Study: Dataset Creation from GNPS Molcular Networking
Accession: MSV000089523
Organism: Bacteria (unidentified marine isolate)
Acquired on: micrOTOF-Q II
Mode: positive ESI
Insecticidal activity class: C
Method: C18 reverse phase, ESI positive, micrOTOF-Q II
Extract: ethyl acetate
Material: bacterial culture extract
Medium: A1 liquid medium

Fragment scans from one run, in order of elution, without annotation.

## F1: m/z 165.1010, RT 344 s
{"ions": [[94.059, 40], [95.061, 32], [104.046, 79], [106.060, 30], [118.049, 29], [119.057, 43], [121.057, 32], [122.077, 31], [123.104, 32], [124.068, 32], [130.063, 32], [133.093, 53], [134.080, 35], [135.090, 100]]}

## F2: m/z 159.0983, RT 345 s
{"ions": [[78.035, 11], [89.031, 17], [91.042, 5], [102.046, 23], [103.050, 33], [103.983, 5], [104.048, 31], [117.047, 16], [118.065, 29], [119.061, 12], [120.106, 12], [124.080, 10], [130.062, 100], [133.927, 6]]}

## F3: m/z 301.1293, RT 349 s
{"ions": [[103.052, 8], [107.059, 3], [115.053, 16], [130.064, 70], [131.067, 9], [142.060, 5], [144.075, 3], [169.082, 3], [195.094, 6], [261.136, 3], [267.111, 4], [283.107, 6], [284.103, 37], [285.120, 100]]}

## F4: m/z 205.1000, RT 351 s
{"ions": [[91.050, 22], [102.046, 3], [103.052, 88], [104.053, 13], [105.067, 10], [114.043, 13], [115.049, 10], [117.063, 4], [120.079, 100], [121.083, 11], [130.066, 4], [131.054, 3], [132.076, 7], [133.090, 3]]}

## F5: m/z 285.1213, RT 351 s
{"ions": [[91.048, 3], [94.058, 8], [103.045, 3], [107.047, 11], [130.060, 6], [131.081, 4], [169.076, 5], [255.112, 32], [256.106, 8], [266.141, 3], [269.095, 6], [271.133, 2], [283.103, 3], [285.122, 100]]}

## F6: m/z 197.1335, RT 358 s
{"ions": [[97.038, 15], [98.056, 100], [99.062, 4], [100.072, 27], [107.060, 4], [108.069, 3], [109.087, 6], [113.062, 4], [124.110, 49], [125.068, 9], [137.069, 5], [141.136, 11], [154.072, 14], [169.130, 13]]}

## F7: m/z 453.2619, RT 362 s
{"ions": [[98.055, 19], [113.069, 100], [114.061, 26], [136.103, 25], [153.136, 19], [227.133, 30], [292.152, 28], [320.156, 24], [361.215, 18], [366.129, 20], [389.206, 22], [434.181, 20], [437.121, 20], [451.173, 23]]}

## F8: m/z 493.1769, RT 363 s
{"ions": [[91.055, 18], [121.055, 13], [277.132, 17], [278.095, 14], [297.045, 21], [301.123, 13], [315.063, 57], [338.069, 31], [451.096, 12], [463.228, 12], [464.167, 12], [465.180, 100], [466.184, 20], [491.198, 26]]}

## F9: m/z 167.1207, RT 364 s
{"ions": [[95.079, 20], [107.066, 19], [109.071, 47], [110.087, 19], [111.078, 15], [112.108, 20], [121.071, 66], [122.078, 21], [123.089, 100], [133.071, 21], [134.077, 15], [137.104, 19], [139.082, 16], [149.114, 32]]}

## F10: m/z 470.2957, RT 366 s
{"ions": [[110.064, 22], [130.062, 100], [270.124, 21], [274.113, 68], [275.126, 20], [290.136, 17], [294.080, 18], [306.087, 18], [309.133, 16], [336.210, 16], [371.229, 30], [451.184, 19], [453.166, 23], [468.174, 23]]}

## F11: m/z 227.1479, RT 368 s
{"ions": [[86.095, 9], [95.058, 9], [96.041, 16], [98.047, 22], [105.038, 10], [113.084, 21], [114.056, 100], [115.055, 29], [117.051, 7], [124.110, 7], [136.110, 44], [153.135, 9], [154.070, 15], [155.060, 9]]}

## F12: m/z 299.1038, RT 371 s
{"ions": [[115.057, 7], [120.072, 3], [121.064, 4], [130.059, 4], [154.068, 3], [169.076, 4], [182.082, 6], [255.114, 69], [256.117, 9], [282.120, 6], [283.108, 92], [284.106, 14], [297.153, 4], [299.104, 100]]}
